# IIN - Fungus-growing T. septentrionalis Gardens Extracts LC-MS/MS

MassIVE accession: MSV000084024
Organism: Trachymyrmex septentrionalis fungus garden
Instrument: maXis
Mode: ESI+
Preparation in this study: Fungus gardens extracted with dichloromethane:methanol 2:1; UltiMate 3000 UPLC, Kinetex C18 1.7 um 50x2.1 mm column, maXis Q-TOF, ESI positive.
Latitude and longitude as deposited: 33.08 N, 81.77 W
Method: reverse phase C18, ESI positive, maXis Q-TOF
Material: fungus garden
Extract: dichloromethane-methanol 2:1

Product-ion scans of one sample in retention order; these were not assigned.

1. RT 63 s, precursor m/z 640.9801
Strong: 228.9938 / 339.0291 / 393.7471 / 500.8561 / 540.0120 / 601.8844 / 601.9304 / 602.0108 / 602.1285 | Medium: 254.8476 / 455.9502 / 477.4745 / 511.1240 / 523.0212 / 582.0351 / 603.0046 / 603.0984

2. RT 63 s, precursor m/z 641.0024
Strong: 602.0274 | Medium: 315.3167 / 365.1258 / 393.9270 / 405.0662 / 408.7297 / 512.7622 / 518.0051 / 519.0007 / 522.7753 / 528.7394 / 542.6304 / 542.7568 / 562.0025 / 563.9480 / 569.9640 / 581.9780 / 582.0408 / 598.7286 / 603.0362 / 606.3214 / 606.4895 / 622.1168 / 638.0114 / 638.0514 | Weak: 627.3425 / 633.3974

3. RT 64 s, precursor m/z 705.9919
Strong: 582.0063 / 602.0261 / 643.9981 / 685.9908 / 705.9886 | Medium: 186.9670 / 398.1312 / 468.7992 / 535.9705 / 558.6335 / 562.0187 / 567.9761 / 595.9476 / 601.9753 / 603.0012 / 613.9571 / 621.9896 / 637.9799 / 645.0080 / 645.2065 / 650.6442 / 661.9123 / 666.0083

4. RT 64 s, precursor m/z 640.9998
Strong: 602.0109 / 602.0986 / 603.0330 | Medium: 448.9755 / 497.4340 / 539.9918 / 540.0179 / 582.0018 / 582.0431 / 599.9584 / 603.0021 / 604.0210 / 607.5920 / 619.9474 / 620.0182

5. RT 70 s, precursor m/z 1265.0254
Strong: 644.0279 / 645.0182 | Medium: 375.7621 / 526.7051 / 613.3449 / 618.6464 / 621.9847 / 643.9272 / 643.9651 / 646.5718 / 662.0001 / 868.5187 / 1004.5889 / 1014.7110 / 1043.5358 / 1079.2513 / 1126.2106 / 1130.8510 | Weak: 928.7617

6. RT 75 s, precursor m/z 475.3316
Strong: 249.1530 | Medium: 164.9203 / 250.1446 / 250.1704 / 251.1753 / 305.0290 / 337.7937 / 393.7869 / 430.0581 | Weak: 249.7249

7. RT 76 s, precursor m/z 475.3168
Strong: 249.1545 | Medium: 249.1983 / 250.1550 | Weak: 183.0462

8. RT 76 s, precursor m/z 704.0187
Strong: 602.0271 / 644.0228 | Medium: 249.1503 / 268.7808 / 476.8268 / 542.7688 / 544.8684 / 582.0065 / 605.2192 / 617.7421 / 622.0596 / 644.1859 / 644.9223 / 645.0184 / 646.0018 / 659.9813 / 666.0197 / 678.0032 / 685.9782 / 686.9830

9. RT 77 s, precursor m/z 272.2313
Strong: 100.1133 / 209.1628 / 227.1710 | Medium: 101.1144 / 110.0604 / 193.1582 / 210.1665 / 217.1679 | Weak: 231.0898

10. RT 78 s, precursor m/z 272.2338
Strong: 100.1128 / 209.1774 / 227.1535 / 227.1851 / 228.1848 | Medium: 101.1189 / 110.0591 / 127.0923 / 166.0674 / 199.1595 / 209.2057 / 210.1745 / 210.2083 / 212.1428 / 227.1003 / 228.1662 / 229.1959 / 240.2242 / 270.2820

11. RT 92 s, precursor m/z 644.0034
Strong: 146.9725 / 169.9599 / 291.7787 / 374.9470 / 413.9984 / 451.9195 / 456.2348 / 485.5728 / 498.9850 / 518.0251 / 520.0054 / 539.9751 / 582.0320 / 602.0195 / 603.0370 / 604.0312 / 623.0347 / 640.0018 | Medium: 225.0906 / 288.9389 / 309.9597 / 317.9839 / 332.8146 / 476.9973 / 517.9390 / 517.9919 / 519.9638 / 541.9437 / 561.9944 / 637.9951 / 639.9614

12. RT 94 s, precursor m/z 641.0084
Strong: 601.9486 / 602.0282 / 603.0128 | Medium: 169.0202 / 196.8936 / 318.8755 / 328.0208 / 329.0018 / 329.9438 / 357.0157 / 396.9099 / 414.9031 / 455.9555 / 458.7597 / 480.7397 / 509.8803 / 529.8214 / 579.9415 / 581.9736 / 582.0214 / 599.9150 / 603.0665 / 604.0253 / 641.0001 | Weak: 518.0440 / 564.0197

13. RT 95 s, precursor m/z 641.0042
Strong: 602.0127 / 602.0713 | Medium: 248.9693 / 251.7401 / 281.0034 / 288.8503 / 318.9152 / 386.8183 / 393.9673 / 444.0454 / 492.8269 / 528.9122 / 540.0211 / 556.8102 / 560.9590 / 561.9534 / 578.9626 / 598.3820 / 600.9242 / 601.2662 / 601.9308 / 602.5170 / 603.0500 / 604.5637 / 620.0001 | Weak: 604.6485

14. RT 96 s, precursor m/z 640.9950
Strong: 602.0089 / 602.0425 / 603.0302 | Medium: 149.9433 / 186.9457 / 321.0020 / 324.8819 / 426.6775 / 455.9708 / 458.8904 / 462.8185 / 476.0002 / 534.9431 / 545.0853 / 561.9702 / 581.9731 / 583.0186 / 602.9963 / 632.9653

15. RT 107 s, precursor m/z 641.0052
Strong: 320.9999 / 415.9672 / 470.0993 / 517.9934 / 518.0655 / 584.0235 / 602.0115 / 602.0964 / 617.9858 / 641.0056 | Medium: 209.8968 / 212.9368 / 332.9589 / 343.1613 / 350.9473 / 454.0142 / 455.9790 / 456.0226 / 481.9139 / 509.8333 / 519.9829 / 520.0425 / 538.0096 / 541.0366 / 561.9762 / 582.0429 / 601.9091 / 602.9608 / 603.0438 / 603.9988 / 604.0422 / 619.9918 / 622.0197

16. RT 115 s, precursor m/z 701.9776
Strong: 644.0109 | Medium: 303.0708 / 435.9663 / 514.9821 / 527.0388 / 538.6348 / 582.0432 / 601.9237 / 622.0254 / 645.0237 / 646.2284 / 659.0811 / 685.9607 / 686.0176 | Weak: 607.0871

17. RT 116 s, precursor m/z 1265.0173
Strong: 644.0107 | Medium: 402.9915 / 532.5822 / 557.5300 / 560.7737 / 583.1885 / 612.0352 / 629.9665 / 641.0557 / 644.1503 / 645.0376 / 646.0023 / 774.6102 / 892.6381 / 1071.5138 / 1100.2915 / 1131.5245 / 1137.6566 / 1150.3772 / 1179.3621 / 1202.4113 | Weak: 640.3491

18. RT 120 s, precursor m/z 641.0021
Strong: 290.9577 / 329.0026 / 329.9748 / 394.8132 / 488.9909 / 582.0699 / 602.0220 / 630.9893 | Medium: 253.9772 / 403.9075 / 430.7077 / 440.9936 / 448.9727 / 476.9088 / 506.9724 / 517.9619 / 518.0149 / 519.9789 / 538.0138 / 582.0215 / 600.0099 / 602.2130 / 603.0048 / 603.0809 / 604.0400

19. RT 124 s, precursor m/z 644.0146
Strong: 290.9749 / 457.9771 / 581.0034 / 602.0155 / 639.9883 | Medium: 127.9728 / 191.9561 / 212.9068 / 252.9160 / 270.9655 / 274.9212 / 290.9624 / 332.9774 / 393.9531 / 402.8893 / 421.2180 / 456.9721 / 502.9570 / 519.9390 / 540.0199 / 542.0143 / 556.7399 / 557.9540 / 579.9373 / 582.0079 / 601.9424 / 603.0139 / 605.2723 / 606.5063 / 618.9473 / 619.9956 / 620.9600 / 621.9368 / 637.9503 / 639.8543 / 639.8788

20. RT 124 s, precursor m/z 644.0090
Strong: 602.0238 / 644.0090 | Medium: 186.9396 / 248.9259 / 269.0063 / 288.9886 / 290.0049 / 351.9716 / 371.9777 / 374.9865 / 391.9814 / 413.9453 / 433.9940 / 442.6644 / 470.7673 / 478.0066 / 484.9412 / 496.8224 / 499.9978 / 518.0082 / 535.1230 / 539.9880 / 540.9578 / 547.2588 / 561.8941 / 562.0137 / 582.0708 / 599.9612 / 602.2711 / 603.0159 / 603.0499 / 603.0859 / 603.2062 / 619.8935 / 622.0114 / 638.9774

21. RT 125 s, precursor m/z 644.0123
Strong: 247.9690 / 270.0074 / 300.9743 / 455.9817 / 470.0229 / 517.9904 / 539.9726 / 558.0020 / 562.0001 / 583.0361 / 601.9835 / 602.0328 / 619.9645 | Medium: 125.9834 / 164.9554 / 167.9517 / 248.8835 / 310.9183 / 334.9660 / 351.9676 / 373.9687 / 393.7961 / 393.9732 / 458.0193 / 496.9868 / 567.1572 / 581.9529 / 582.0428 / 599.9540 / 602.0948 / 603.0027 / 603.0262 / 639.9745 / 640.0154 / 640.0957 / 640.9683

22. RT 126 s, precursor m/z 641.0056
Strong: 602.0228 | Medium: 163.9485 / 228.9608 / 289.9921 / 290.9696 / 373.9255 / 499.9980 / 540.0027 / 540.0455 / 581.1884 / 581.9894 / 583.0129 / 602.0983 / 603.0198 / 641.0010 | Weak: 404.0172 / 599.9498

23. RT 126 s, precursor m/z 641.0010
Strong: 602.0167 | Medium: 279.9799 / 309.0671 / 314.9503 / 393.9528 / 440.9177 / 455.9795 / 475.9777 / 520.8611 / 524.6944 / 540.0165 / 541.7369 / 581.9957 / 585.2645 / 599.1778 / 602.9133 / 603.0198 / 621.9992 / 637.9574 / 640.9946 | Weak: 280.9858

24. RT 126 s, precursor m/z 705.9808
Strong: 602.0042 / 644.0044 / 645.0042 / 705.9769 | Medium: 182.1673 / 452.7538 / 506.7365 / 523.9880 / 562.0195 / 581.9540 / 582.0209 / 594.7699 / 600.9587 / 601.9470 / 602.1067 / 603.0231 / 612.6608 / 623.0424 / 638.9494 / 646.0219 / 665.9540 / 685.9576 / 686.0381 / 690.6871

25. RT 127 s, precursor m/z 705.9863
Strong: 602.0181 / 619.9665 / 643.9575 / 644.0363 / 645.0175 / 685.9846 / 705.9832 | Medium: 288.8865 / 352.8034 / 394.9768 / 465.0280 / 476.9688 / 511.7466 / 521.9683 / 522.6955 / 538.2510 / 581.9852 / 597.8691 / 602.0744 / 602.9578 / 603.0214 / 603.4862 / 620.4135 / 626.9274 / 635.9721 / 637.9510 / 646.0318 / 659.9581 / 667.9526 / 677.9327 / 686.0624 / 687.9601

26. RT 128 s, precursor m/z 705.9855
Strong: 602.0220 / 644.0027 / 645.0134 / 705.9956 | Medium: 444.9399 / 452.9137 / 455.9919 / 473.6945 / 517.9899 / 520.0141 / 540.0068 / 558.7123 / 597.7855 / 602.0970 / 603.0161 / 622.0315 / 657.9872 / 658.9525 / 659.9740 / 665.9701 / 679.9539 / 685.9355

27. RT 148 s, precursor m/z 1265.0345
Strong: 644.0109 | Medium: 237.0793 / 281.7736 / 470.6946 / 510.7422 / 513.3593 / 618.1195 / 622.0045 / 623.4258 / 632.0457 / 644.9834 / 645.0111 / 679.7350 / 1033.2064 | Weak: 288.9103 / 574.8572 / 587.6542 / 608.0137 / 645.9989 / 649.0844 / 656.5396 / 691.9311 / 1080.5812

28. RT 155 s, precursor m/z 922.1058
Strong: 301.0460 / 301.0786 / 302.0789 | Medium: 208.0185 / 247.9224 / 264.9009 / 266.7975 / 297.2232 / 297.9501 / 301.0110 / 303.0802 / 323.0417 / 386.9885 / 402.1898 / 442.9964 / 446.9834 / 541.0107 / 575.4261 / 595.9733 / 610.5903 / 621.9756 / 637.2510 / 695.9852 / 722.7753 / 724.9932 / 728.9946 / 740.7802 / 752.8054 / 757.0484 / 782.9930 / 820.6029 / 894.5076 / 922.1188 | Weak: 640.0601 / 771.5512

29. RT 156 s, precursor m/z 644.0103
Strong: 582.0314 / 602.0193 / 603.0290 | Medium: 99.9918 / 213.0433 / 216.9771 / 315.1119 / 356.9687 / 367.7397 / 372.0645 / 393.9764 / 415.1761 / 435.9781 / 441.0276 / 451.5182 / 457.9727 / 458.9673 / 477.9957 / 517.9933 / 518.9876 / 521.0129 / 541.0160 / 555.9577 / 566.1006 / 582.2286 / 604.0453 / 619.9534 / 620.0129 / 624.1038 / 639.9539 / 640.9669 | Weak: 111.0598

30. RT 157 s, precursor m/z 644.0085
Strong: 602.0225 / 644.0008 | Medium: 100.9162 / 125.9970 / 209.9451 / 230.0035 / 288.0083 / 291.0185 / 292.9576 / 302.8755 / 333.0163 / 336.9441 / 337.8250 / 373.9718 / 374.9524 / 394.9569 / 417.0339 / 449.9945 / 455.9863 / 468.9078 / 477.9859 / 497.9973 / 538.0180 / 540.0074 / 546.0300 / 577.9623 / 582.0126 / 582.9645 / 583.0065 / 599.9618 / 603.0464 / 617.9671 / 620.0038 / 622.0331 / 639.9902 / 640.9575
